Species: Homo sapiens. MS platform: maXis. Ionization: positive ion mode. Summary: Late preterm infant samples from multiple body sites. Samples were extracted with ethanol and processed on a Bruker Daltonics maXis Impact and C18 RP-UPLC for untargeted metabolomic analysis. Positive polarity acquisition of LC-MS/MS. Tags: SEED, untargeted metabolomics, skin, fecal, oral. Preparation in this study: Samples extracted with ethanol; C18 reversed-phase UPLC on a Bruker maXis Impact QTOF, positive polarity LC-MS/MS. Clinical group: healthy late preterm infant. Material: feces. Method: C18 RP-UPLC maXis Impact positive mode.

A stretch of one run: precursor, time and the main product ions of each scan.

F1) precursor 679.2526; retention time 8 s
|m/z|rel_int (%)|
|:-:|:-:|
|365.1369|100.0|
|337.1051|47.3|
|366.1418|20.5|
|338.1102|11.3|

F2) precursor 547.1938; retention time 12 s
|m/z|rel_int (%)|
|:-:|:-:|
|337.1054|100.0|
|338.1082|20.7|
|233.0789|13.7|

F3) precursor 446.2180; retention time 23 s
|m/z|rel_int (%)|
|:-:|:-:|
|132.1021|100.0|
|86.0966|48.5|
|149.0601|11.5|
|133.1052|7.0|
|233.0794|5.7|

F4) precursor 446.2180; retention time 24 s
|m/z|rel_int (%)|
|:-:|:-:|
|132.1022|100.0|
|86.0970|67.2|
|149.0604|18.0|
|233.0790|12.5|
|133.1054|6.1|
|337.1048|5.4|
|87.0993|4.4|

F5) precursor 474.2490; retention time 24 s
|m/z|rel_int (%)|
|:-:|:-:|
|132.1019|100.0|
|86.0965|65.9|
|163.0751|63.6|
|261.1088|13.7|
|105.0340|12.5|
|133.1068|11.5|
|233.0775|10.4|
|365.1356|6.3|
|337.1017|5.8|
|262.1121|4.4|
|283.0271|4.3|
|149.0588|4.0|

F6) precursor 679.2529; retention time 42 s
|m/z|rel_int (%)|
|:-:|:-:|
|365.1363|100.0|
|337.1053|52.1|
|366.1402|21.9|
|338.1087|10.1|

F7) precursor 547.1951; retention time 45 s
|m/z|rel_int (%)|
|:-:|:-:|
|337.1053|100.0|
|338.1076|18.2|
|233.0795|12.8|

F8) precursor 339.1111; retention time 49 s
|m/z|rel_int (%)|
|:-:|:-:|
|337.1055|100.0|
|105.0340|42.7|
|163.0756|22.8|
|149.0589|6.3|
|339.1123|4.4|
|215.0215|4.1|

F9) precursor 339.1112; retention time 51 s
|m/z|rel_int (%)|
|:-:|:-:|
|337.1052|100.0|
|105.0332|45.9|
|163.0771|28.8|
|150.9838|6.3|
|339.1108|4.9|

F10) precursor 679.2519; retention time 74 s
|m/z|rel_int (%)|
|:-:|:-:|
|365.1360|100.0|
|337.1056|56.2|
|366.1401|22.9|
|338.1101|10.9|

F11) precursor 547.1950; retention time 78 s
|m/z|rel_int (%)|
|:-:|:-:|
|337.1060|100.0|
|338.1092|22.8|
|233.0799|13.4|

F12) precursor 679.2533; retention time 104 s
|m/z|rel_int (%)|
|:-:|:-:|
|365.1367|100.0|
|337.1052|54.2|
|366.1405|23.3|
|338.1091|11.2|

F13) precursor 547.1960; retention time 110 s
|m/z|rel_int (%)|
|:-:|:-:|
|337.1057|100.0|
|338.1102|23.3|
|233.0793|14.6|

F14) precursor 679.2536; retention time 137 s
|m/z|rel_int (%)|
|:-:|:-:|
|365.1381|100.0|
|337.1057|55.1|
|366.1405|21.9|
|338.1096|11.1|

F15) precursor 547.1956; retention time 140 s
|m/z|rel_int (%)|
|:-:|:-:|
|337.1064|100.0|
|338.1099|19.8|
|233.0795|12.5|

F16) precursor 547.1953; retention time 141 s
|m/z|rel_int (%)|
|:-:|:-:|
|337.1059|100.0|
|338.1096|19.0|
|233.0797|10.4|

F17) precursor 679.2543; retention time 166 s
|m/z|rel_int (%)|
|:-:|:-:|
|365.1373|100.0|
|337.1064|59.4|
|366.1417|25.8|
|338.1104|12.3|

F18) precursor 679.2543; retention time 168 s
|m/z|rel_int (%)|
|:-:|:-:|
|365.1376|100.0|
|337.1064|55.2|
|366.1410|22.9|
|338.1083|11.5|

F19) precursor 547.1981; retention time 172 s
|m/z|rel_int (%)|
|:-:|:-:|
|337.1065|100.0|
|338.1096|18.6|
|233.0795|12.2|

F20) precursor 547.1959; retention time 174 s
|m/z|rel_int (%)|
|:-:|:-:|
|337.1063|100.0|
|338.1098|16.8|
|233.0794|12.7|

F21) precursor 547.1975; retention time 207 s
|m/z|rel_int (%)|
|:-:|:-:|
|337.1071|100.0|
|338.1102|23.4|
|233.0805|15.5|

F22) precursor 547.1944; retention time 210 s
|m/z|rel_int (%)|
|:-:|:-:|
|337.1066|100.0|
|338.1105|19.3|
|233.0794|14.0|

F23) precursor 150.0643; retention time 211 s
|m/z|rel_int (%)|
|:-:|:-:|
|105.0356|100.0|
|95.0498|31.7|
|77.0396|25.4|
|106.0406|8.0|

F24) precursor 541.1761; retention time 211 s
|m/z|rel_int (%)|
|:-:|:-:|
|263.0815|100.0|
|245.0723|68.3|
|541.1767|54.9|
|337.1066|28.1|
|227.0604|23.6|
|371.0828|10.8|
|419.1401|10.6|
|264.0839|9.5|
|389.0917|9.1|
|246.0740|8.8|
|149.0618|5.0|

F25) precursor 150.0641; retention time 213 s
|m/z|rel_int (%)|
|:-:|:-:|
|105.0359|100.0|
|95.0496|37.0|
|77.0396|21.9|
|106.0402|7.3|

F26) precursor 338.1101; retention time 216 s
|m/z|rel_int (%)|
|:-:|:-:|
|338.1096|100.0|
|105.0342|32.9|
|197.0144|21.4|
|215.0246|17.4|
|212.9827|8.7|
|285.0664|8.4|

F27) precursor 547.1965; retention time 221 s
|m/z|rel_int (%)|
|:-:|:-:|
|337.1068|100.0|
|338.1099|21.0|
|233.0797|13.8|

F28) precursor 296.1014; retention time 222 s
|m/z|rel_int (%)|
|:-:|:-:|
|215.0243|100.0|
|197.0136|78.8|
|179.0043|33.4|
|160.9922|19.1|
|105.0354|17.5|
|267.0579|11.1|
|285.0652|9.8|
|216.0278|7.2|
|233.0337|5.9|
|198.0174|5.1|

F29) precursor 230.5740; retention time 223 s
|m/z|rel_int (%)|
|:-:|:-:|
|105.0346|100.0|
|215.0241|72.5|
|197.0136|55.8|
|149.0606|49.0|
|179.0030|34.6|
|160.9923|16.8|
|95.0494|11.3|
|77.0399|8.7|
|106.0376|8.6|
|216.0277|7.6|
|150.0641|7.6|
|163.0292|6.5|
|198.0174|5.5|

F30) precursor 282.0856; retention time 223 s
|m/z|rel_int (%)|
|:-:|:-:|
|105.0346|100.0|
|215.0241|83.5|
|197.0140|64.2|
|179.0023|36.0|
|149.0611|24.4|
|160.9922|16.8|
|106.0363|12.0|
|145.0184|8.8|
|163.0302|8.2|
|216.0244|8.1|
|95.0494|7.7|
|233.0337|6.9|
|267.0587|6.4|
|201.0453|6.0|

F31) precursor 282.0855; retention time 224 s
|m/z|rel_int (%)|
|:-:|:-:|
|215.0247|100.0|
|197.0133|76.7|
|105.0347|73.9|
|179.0032|36.7|
|149.0610|30.1|
|160.9918|15.1|
|267.0568|13.6|
|233.0355|11.3|
|77.0400|10.0|
|181.0409|9.7|
|95.0500|8.9|
|163.0288|8.6|
|180.0060|8.0|
|145.0174|6.5|

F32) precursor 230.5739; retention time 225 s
|m/z|rel_int (%)|
|:-:|:-:|
|105.0337|100.0|
|149.0605|54.1|
|215.0241|39.3|
|197.0133|26.0|
|179.0039|14.9|
|95.0496|14.2|
|160.9927|10.3|
|77.0384|8.0|
|150.0650|6.8|
|106.0373|6.2|
|216.0316|4.5|

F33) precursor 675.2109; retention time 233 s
|m/z|rel_int (%)|
|:-:|:-:|
|365.1385|100.0|
|337.1074|39.5|
|333.0651|15.6|
|366.1435|13.8|
|163.0766|8.2|
|149.0616|5.1|
|391.0909|4.2|

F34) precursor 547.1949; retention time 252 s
|m/z|rel_int (%)|
|:-:|:-:|
|337.1070|100.0|
|338.1099|22.3|
|233.0797|14.0|

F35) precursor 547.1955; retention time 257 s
|m/z|rel_int (%)|
|:-:|:-:|
|337.1074|100.0|
|338.1109|18.9|
|233.0804|13.8|

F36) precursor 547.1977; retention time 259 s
|m/z|rel_int (%)|
|:-:|:-:|
|337.1078|100.0|
|338.1100|19.3|
|233.0803|12.6|

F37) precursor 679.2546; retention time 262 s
|m/z|rel_int (%)|
|:-:|:-:|
|365.1389|100.0|
|337.1066|48.3|
|366.1417|20.8|
|338.1113|10.0|

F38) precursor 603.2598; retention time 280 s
|m/z|rel_int (%)|
|:-:|:-:|
|365.1391|100.0|
|261.1118|33.7|
|366.1424|28.9|
|387.2038|5.4|

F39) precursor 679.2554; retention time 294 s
|m/z|rel_int (%)|
|:-:|:-:|
|365.1392|100.0|
|337.1080|50.1|
|366.1435|23.2|
|338.1104|11.8|

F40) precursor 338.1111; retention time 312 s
|m/z|rel_int (%)|
|:-:|:-:|
|338.1117|100.0|
|105.0347|52.2|
|215.0219|28.2|
|197.0151|26.4|
|149.0584|25.6|
|195.0143|19.4|
|212.9924|15.9|

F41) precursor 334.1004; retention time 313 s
|m/z|rel_int (%)|
|:-:|:-:|
|149.0613|100.0|
|105.0342|29.4|
|150.0644|11.2|

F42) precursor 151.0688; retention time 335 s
|m/z|rel_int (%)|
|:-:|:-:|
|105.0362|100.0|
|77.0395|21.0|
|149.0617|20.4|
|95.0495|17.8|
|106.0375|15.3|
|96.0525|5.9|
|105.0054|5.1|

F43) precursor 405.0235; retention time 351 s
|m/z|rel_int (%)|
|:-:|:-:|
|149.0614|100.0|
|105.0342|63.2|
|285.0735|11.1|
|163.0781|8.7|
|239.0039|7.3|
|215.0252|6.8|
|150.9882|6.7|
|283.0322|6.7|
|150.0613|6.0|
|287.0666|5.4|

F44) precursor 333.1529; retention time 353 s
|m/z|rel_int (%)|
|:-:|:-:|
|149.0616|100.0|
|105.0350|30.8|
|150.0655|13.0|
|215.0249|5.7|
|179.0047|4.2|
|197.0130|4.2|

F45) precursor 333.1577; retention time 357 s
|m/z|rel_int (%)|
|:-:|:-:|
|149.0612|100.0|
|105.0355|31.0|
|150.0651|11.0|
|215.0256|7.2|

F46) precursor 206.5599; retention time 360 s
|m/z|rel_int (%)|
|:-:|:-:|
|105.0359|100.0|
|150.9861|60.7|
|197.0143|47.6|
|168.9969|26.7|
|179.0042|26.1|
|95.0506|26.0|
|77.0398|17.4|
|160.9926|8.9|
|106.0387|8.3|
|151.9897|6.4|
|132.9744|6.4|
|195.0142|4.1|
|148.9879|4.0|

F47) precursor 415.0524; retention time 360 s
|m/z|rel_int (%)|
|:-:|:-:|
|149.0617|100.0|
|105.0338|32.8|
|283.0304|23.1|
|239.0028|14.6|
|212.9868|13.7|
|195.0135|9.5|
|150.9859|8.6|
|150.0658|7.7|
|265.0179|4.6|
|230.9973|4.5|
|415.0515|4.1|

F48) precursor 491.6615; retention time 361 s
|m/z|rel_int (%)|
|:-:|:-:|
|334.1007|100.0|
|149.0617|59.8|
|105.0348|39.5|
|475.1118|28.3|
|335.1037|12.6|
|371.0851|12.0|
|215.0253|9.5|
|389.0952|9.0|
|476.1154|8.3|
|285.0677|8.1|
|150.0651|6.7|
|197.0149|6.7|
|267.0572|6.6|

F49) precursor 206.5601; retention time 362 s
|m/z|rel_int (%)|
|:-:|:-:|
|105.0356|100.0|
|150.9855|58.8|
|197.0152|38.7|
|179.0040|25.0|
|95.0500|23.0|
|168.9959|21.7|
|77.0399|13.7|
|160.9952|10.1|
|106.0406|6.2|
|132.9767|5.9|
|151.9898|5.2|
|117.0014|4.8|
|195.0142|4.4|

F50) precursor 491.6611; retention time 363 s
|m/z|rel_int (%)|
|:-:|:-:|
|334.1008|100.0|
|149.0617|63.9|
|105.0348|40.6|
|475.1119|28.3|
|371.0850|13.2|
|335.1040|12.6|
|215.0257|10.4|
|285.0681|9.3|
|389.0953|9.0|
|476.1158|8.8|
|150.0651|6.5|
|197.0147|6.4|
|267.0569|6.2|

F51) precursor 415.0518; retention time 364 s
|m/z|rel_int (%)|
|:-:|:-:|
|149.0619|100.0|
|105.0346|48.1|
|283.0297|20.2|
|239.0037|18.5|
|212.9865|14.3|
|150.0657|12.1|
|150.9860|10.7|
|195.0137|6.5|
|265.0185|4.6|
|168.9978|4.4|

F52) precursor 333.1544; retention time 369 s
|m/z|rel_int (%)|
|:-:|:-:|
|149.0614|100.0|
|105.0346|35.8|
|150.0651|10.0|
|215.0251|6.2|
|106.0384|4.0|

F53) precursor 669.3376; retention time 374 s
|m/z|rel_int (%)|
|:-:|:-:|
|373.2304|100.0|
|337.1093|72.5|
|391.2400|32.3|
|374.2344|20.3|
|355.2194|20.2|
|669.3353|17.8|
|338.1121|15.6|
|371.2136|15.3|
|261.1058|9.8|
|353.2019|8.9|
|356.2225|7.8|
|392.2460|7.7|
|539.2007|7.3|
|247.0893|6.2|

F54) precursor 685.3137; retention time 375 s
|m/z|rel_int (%)|
|:-:|:-:|
|389.2034|100.0|
|371.1922|78.7|
|372.1925|21.6|
|390.2086|17.2|
|259.0654|14.4|
|387.2012|12.4|
|353.1832|11.0|
|369.1781|11.0|
|149.0616|10.6|
|391.2057|8.8|
|365.1408|8.1|
|367.1459|8.0|
|245.0498|7.4|
|366.1439|7.3|

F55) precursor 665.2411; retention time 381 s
|m/z|rel_int (%)|
|:-:|:-:|
|351.1249|100.0|
|337.1092|80.1|
|352.1273|22.7|
|338.1095|11.3|

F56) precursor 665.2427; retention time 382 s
|m/z|rel_int (%)|
|:-:|:-:|
|351.1241|100.0|
|337.1091|68.8|
|352.1290|18.0|
|338.1104|11.8|
|371.2139|4.1|

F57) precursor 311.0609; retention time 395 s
|m/z|rel_int (%)|
|:-:|:-:|
|149.0615|100.0|
|105.0352|51.8|
|150.9868|17.0|
|168.9968|10.4|
|215.0260|7.3|
|195.0101|5.0|
|197.0152|4.8|
|209.0270|4.3|

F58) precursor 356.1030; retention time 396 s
|m/z|rel_int (%)|
|:-:|:-:|
|105.0349|100.0|
|149.0618|41.6|
|163.0770|34.6|
|212.9859|7.7|
|253.0159|7.5|
|209.0270|7.5|
|239.0033|7.4|
|95.0515|6.3|
|150.9870|5.9|
|168.9971|5.2|
|130.9810|5.0|
|195.0143|4.8|
|153.9957|4.8|
|283.0287|4.8|

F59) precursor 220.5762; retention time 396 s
|m/z|rel_int (%)|
|:-:|:-:|
|150.9857|100.0|
|105.0351|93.3|
|168.9966|52.4|
|215.0261|48.6|
|197.0158|48.5|
|179.0045|24.9|
|209.0297|20.7|
|95.0492|14.5|
|212.9874|14.0|
|77.0398|13.7|
|160.9946|12.6|
|132.9745|12.0|
|151.9886|11.5|
|148.9935|10.7|

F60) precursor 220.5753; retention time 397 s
|m/z|rel_int (%)|
|:-:|:-:|
|105.0356|100.0|
|150.9856|87.4|
|215.0268|69.1|
|197.0143|44.4|
|168.9983|41.2|
|179.0054|21.1|
|160.9918|18.5|
|212.9879|14.4|
|148.9932|12.5|
|95.0510|10.4|
|77.0403|10.4|
|132.9750|9.2|
|209.0304|7.6|
|126.9865|6.6|

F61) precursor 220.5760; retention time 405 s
|m/z|rel_int (%)|
|:-:|:-:|
|150.9863|100.0|
|105.0359|96.8|
|168.9971|57.4|
|215.0265|43.8|
|197.0159|38.5|
|95.0505|22.5|
|179.0055|16.6|
|212.9873|16.6|
|151.9884|12.1|
|77.0399|11.3|
|132.9752|10.8|
|209.0285|10.7|
|106.0390|9.5|
|148.9906|8.9|

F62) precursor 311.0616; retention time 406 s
|m/z|rel_int (%)|
|:-:|:-:|
|149.0618|100.0|
|105.0345|64.3|
|150.9858|33.2|
|168.9984|22.5|
|212.9867|18.8|
|253.0172|16.1|
|209.0287|15.0|
|148.9907|7.0|
|132.9734|6.5|
|194.9774|5.2|
|215.0227|5.2|
|197.0136|5.2|
|231.0011|4.3|
|200.9863|4.2|

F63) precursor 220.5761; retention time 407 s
|m/z|rel_int (%)|
|:-:|:-:|
|105.0355|100.0|
|150.9861|92.6|
|168.9971|48.0|
|215.0254|46.8|
|197.0147|37.5|
|179.0049|19.4|
|95.0505|18.2|
|212.9872|15.8|
|77.0394|14.6|
|151.9872|11.6|
|148.9926|11.5|
|132.9768|10.5|
|209.0282|8.1|
|160.9938|7.6|

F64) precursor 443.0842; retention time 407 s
|m/z|rel_int (%)|
|:-:|:-:|
|105.0349|100.0|
|163.0780|97.8|
|253.0192|59.8|
|311.0618|24.5|
|209.0284|21.9|
|150.9860|12.8|
|212.9890|12.1|
|235.0057|8.2|
|164.0812|7.4|
|106.0380|7.3|
|168.9975|7.0|
|254.0225|6.4|
|230.9976|6.1|
|251.0188|5.3|

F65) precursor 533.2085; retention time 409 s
|m/z|rel_int (%)|
|:-:|:-:|
|163.0777|100.0|
|105.0348|94.7|
|503.1444|90.5|
|362.1330|84.0|
|399.1168|58.2|
|301.1127|34.0|
|521.1539|33.3|
|504.1483|27.3|
|164.0819|13.0|
|400.1181|13.0|
|381.1052|12.1|
|215.0258|12.1|
|522.1597|11.2|
|319.0527|9.9|

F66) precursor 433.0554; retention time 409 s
|m/z|rel_int (%)|
|:-:|:-:|
|105.0346|100.0|
|163.0772|73.8|
|253.0185|13.1|
|353.1824|12.4|
|106.0383|9.1|
|335.1729|8.4|
|164.0812|6.7|
|433.0581|6.2|
|311.0636|5.0|
|311.0200|4.6|

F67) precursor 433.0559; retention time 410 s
|m/z|rel_int (%)|
|:-:|:-:|
|105.0351|100.0|
|163.0775|64.2|
|353.1837|19.4|
|335.1729|15.5|
|253.0205|11.9|
|311.0619|6.5|
|106.0393|5.4|
|209.0285|5.4|
|164.0784|5.3|
|212.9871|5.3|
|336.1733|4.3|
|311.0217|4.1|

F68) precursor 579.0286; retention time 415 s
|m/z|rel_int (%)|
|:-:|:-:|
|133.0872|100.0|
|89.0614|87.1|
|247.2092|82.4|
|177.1152|74.9|
|121.0676|73.0|
|451.2341|57.3|
|144.0782|48.3|
|495.2590|45.2|
|166.0933|39.1|
|147.0800|38.3|
|291.2356|35.1|
|102.0685|32.6|
|165.0931|29.9|
|366.1424|29.1|

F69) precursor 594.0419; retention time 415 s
|m/z|rel_int (%)|
|:-:|:-:|
|133.0878|100.0|
|177.1130|59.0|
|89.0615|53.7|
|144.0795|47.9|
|247.2097|47.1|
|353.1816|45.8|
|407.2110|43.0|
|451.2350|36.3|
|165.0936|32.9|
|121.0655|31.1|
|335.1719|27.4|
|166.0930|27.0|
|188.1066|23.6|
|291.2344|23.0|

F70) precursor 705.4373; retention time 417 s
|m/z|rel_int (%)|
|:-:|:-:|
|705.4328|100.0|
|365.1405|43.4|
|133.0876|9.0|
|366.1436|7.8|
|702.4223|7.6|
|177.1142|6.6|
|247.2093|6.3|
|89.0607|5.7|
|291.2358|5.1|
|702.9241|4.6|
|144.0794|4.0|
|166.0926|2.9|
|703.4347|2.8|
|121.0663|2.8|

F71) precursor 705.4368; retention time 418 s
|m/z|rel_int (%)|
|:-:|:-:|
|705.4330|100.0|
|365.1408|25.4|
|133.0877|9.5|
|247.2099|7.5|
|702.4230|7.2|
|89.0610|5.7|
|177.1152|5.1|
|291.2356|4.7|
|702.9279|4.7|
|366.1447|4.4|
|144.0802|3.7|
|166.0925|3.2|
|451.2364|3.0|
|407.2071|2.8|

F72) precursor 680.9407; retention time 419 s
|m/z|rel_int (%)|
|:-:|:-:|
|365.1410|100.0|
|337.1091|44.1|
|366.1438|19.3|
|133.0879|12.5|
|247.2097|10.1|
|338.1135|8.1|
|177.1146|7.4|
|89.0613|7.1|
|291.2374|6.1|
|144.0789|4.9|
|451.2360|4.4|

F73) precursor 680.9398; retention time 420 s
|m/z|rel_int (%)|
|:-:|:-:|
|365.1410|100.0|
|337.1083|45.3|
|366.1440|18.6|
|338.1121|9.4|
|133.0880|9.4|
|247.2098|5.8|
|177.1158|5.7|
|89.0606|5.2|
|144.0800|4.7|
|291.2360|4.4|

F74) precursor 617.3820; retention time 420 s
|m/z|rel_int (%)|
|:-:|:-:|
|617.3784|100.0|
|540.0141|22.1|
|614.3686|11.9|
|477.9930|9.4|
|614.8721|8.6|
|558.0216|8.5|
|133.0871|8.1|
|247.2096|5.3|
|476.0000|5.0|
|393.9739|4.8|
|89.0608|4.1|
|177.1143|4.1|
|455.9933|4.1|
|413.9771|4.1|

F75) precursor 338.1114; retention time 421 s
|m/z|rel_int (%)|
|:-:|:-:|
|338.1111|100.0|
|105.0351|52.6|
|150.9847|36.9|
|130.9822|19.8|
|215.0226|18.6|
|197.0144|15.6|
|168.9948|14.5|
|149.0586|14.4|
|271.1000|13.6|
|205.0712|13.3|
|209.0255|12.7|
|309.1432|11.8|

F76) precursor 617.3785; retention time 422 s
|m/z|rel_int (%)|
|:-:|:-:|
|617.3764|100.0|
|540.0107|38.9|
|558.0219|16.7|
|477.9931|13.2|
|475.9987|10.8|
|614.3701|8.8|
|393.9742|8.1|
|455.9923|7.2|
|415.9752|6.9|
|133.0875|5.7|
|614.8708|5.7|
|413.9810|5.1|
|319.2245|5.1|
|331.9566|4.4|

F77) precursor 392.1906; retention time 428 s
|m/z|rel_int (%)|
|:-:|:-:|
|369.1753|100.0|
|271.0629|16.8|
|351.1650|16.6|
|370.1776|11.9|
|349.1471|10.7|
|367.1782|9.7|
|185.0264|8.2|
|371.1858|8.1|
|371.2126|7.5|
|140.9990|6.9|
|259.1018|6.7|
|333.1550|6.4|
|197.0322|6.1|
|355.1997|6.1|

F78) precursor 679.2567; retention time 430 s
|m/z|rel_int (%)|
|:-:|:-:|
|365.1388|100.0|
|337.1072|45.5|
|366.1425|22.5|
|338.1113|9.5|

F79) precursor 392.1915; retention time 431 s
|m/z|rel_int (%)|
|:-:|:-:|
|369.1740|100.0|
|351.1643|18.4|
|370.1789|17.6|
|355.1976|11.4|
|387.1831|11.3|
|140.9999|9.8|
|195.0481|9.8|
|213.0592|9.3|
|193.0363|9.1|
|159.0121|8.8|
|193.0678|8.6|
|215.0245|7.7|
|249.0454|7.4|
|257.0455|7.3|

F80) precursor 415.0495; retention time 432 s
|m/z|rel_int (%)|
|:-:|:-:|
|149.0609|100.0|
|105.0346|39.2|
|283.0315|18.9|
|212.9884|17.5|
|239.0017|16.1|
|195.0122|15.7|
|163.0753|14.3|
|150.0639|13.2|
|168.9969|11.5|
|413.2955|10.4|
|265.0179|10.3|
|194.9767|9.6|
|150.9858|8.8|
|220.9880|6.2|

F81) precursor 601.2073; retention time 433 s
|m/z|rel_int (%)|
|:-:|:-:|
|601.2076|100.0|
|381.0963|17.2|
|233.0801|16.5|
|479.1697|8.0|
|341.3068|7.7|
|382.1012|3.1|
|480.1747|3.0|
|365.1397|2.5|
|89.0597|2.2|
|234.0838|2.2|
|599.3533|2.0|
|133.0869|1.7|
|163.0756|1.6|
|261.1138|1.5|

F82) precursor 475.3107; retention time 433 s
|m/z|rel_int (%)|
|:-:|:-:|
|475.3092|100.0|
|473.3488|35.6|
|472.3013|28.6|
|449.1648|14.5|
|472.8062|10.4|
|473.3066|9.1|
|177.1153|6.8|
|133.0891|5.5|
|431.1592|5.3|
|149.0574|4.8|
|105.0334|4.7|
|333.1890|4.5|
|197.0146|4.4|
|239.0021|4.2|

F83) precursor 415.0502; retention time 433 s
|m/z|rel_int (%)|
|:-:|:-:|
|149.0607|100.0|
|105.0342|47.9|
|283.0281|46.7|
|413.2914|23.9|
|239.0034|19.5|
|150.0630|14.1|
|212.9864|13.3|
|150.9835|13.2|
|195.0125|11.2|
|293.0729|10.7|
|249.0408|9.2|
|284.0307|8.4|
|147.0401|8.2|
|168.9960|8.2|

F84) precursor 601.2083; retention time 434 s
|m/z|rel_int (%)|
|:-:|:-:|
|601.2081|100.0|
|381.0970|22.9|
|233.0793|17.8|
|479.1720|11.8|
|133.0870|4.5|
|382.1043|4.1|
|341.3067|3.8|
|480.1791|3.4|
|149.0617|2.9|
|365.1378|2.4|
|177.1127|2.3|
|407.0621|2.0|
|234.0848|1.7|
|89.0614|1.5|

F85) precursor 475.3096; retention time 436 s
|m/z|rel_int (%)|
|:-:|:-:|
|475.3104|100.0|
|473.3458|61.5|
|472.3004|32.3|
|449.1671|19.9|
|472.8011|18.1|
|133.0882|9.7|
|149.0573|8.9|
|431.1610|8.6|
|177.1136|6.8|
|411.1288|6.6|
|105.0353|5.6|
|450.1760|5.5|
|431.2471|4.3|
|472.7545|4.0|

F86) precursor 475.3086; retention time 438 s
|m/z|rel_int (%)|
|:-:|:-:|
|475.3112|100.0|
|473.3463|39.1|
|472.3006|27.0|
|472.8051|13.6|
|449.1681|11.8|
|411.1428|11.1|
|133.0881|10.7|
|105.0343|10.6|
|450.1638|8.0|
|431.2467|7.8|
|149.0607|7.7|
|472.1815|7.2|
|431.1551|7.1|
|177.1162|7.0|

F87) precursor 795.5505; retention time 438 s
|m/z|rel_int (%)|
|:-:|:-:|
|795.5492|100.0|
|133.0869|0.8|
|177.1133|0.6|
|405.0210|0.6|
|184.0737|0.6|
|792.5952|0.5|
|729.9454|0.5|

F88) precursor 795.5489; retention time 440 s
|m/z|rel_int (%)|
|:-:|:-:|
|795.5504|100.0|
|792.5944|0.9|
|729.9335|0.7|
|405.0207|0.6|
|264.2717|0.6|
|149.0613|0.6|
|184.0750|0.6|
|365.1432|0.5|

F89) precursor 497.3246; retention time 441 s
|m/z|rel_int (%)|
|:-:|:-:|
|497.3248|100.0|
|494.3156|17.0|
|494.8150|15.1|
|283.0271|9.8|
|105.0333|7.3|
|89.0623|7.3|
|495.3163|6.6|
|133.0858|4.4|
|239.0045|4.0|
|177.1122|3.8|
|221.1395|3.5|
|149.0599|3.2|
|284.0270|3.0|
|443.3443|2.4|

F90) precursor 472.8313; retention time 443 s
|m/z|rel_int (%)|
|:-:|:-:|
|89.0604|100.0|
|149.0597|100.0|
|177.1152|61.9|
|449.1654|53.2|
|133.0880|48.9|
|471.3300|43.7|
|166.0922|43.3|
|144.0782|37.2|
|296.1974|35.5|
|431.1605|35.5|
|105.0340|34.6|
|215.0176|33.3|
|167.1072|32.9|

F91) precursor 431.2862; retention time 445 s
|m/z|rel_int (%)|
|:-:|:-:|
|429.3214|100.0|
|428.7780|25.2|
|428.2776|22.2|
|105.0338|15.5|
|431.2843|14.9|
|371.1913|10.9|
|163.0776|9.7|
|387.2221|5.6|
|149.0614|5.2|
|205.0151|5.0|
|89.0599|4.8|
|251.0822|4.8|
|361.2048|4.7|
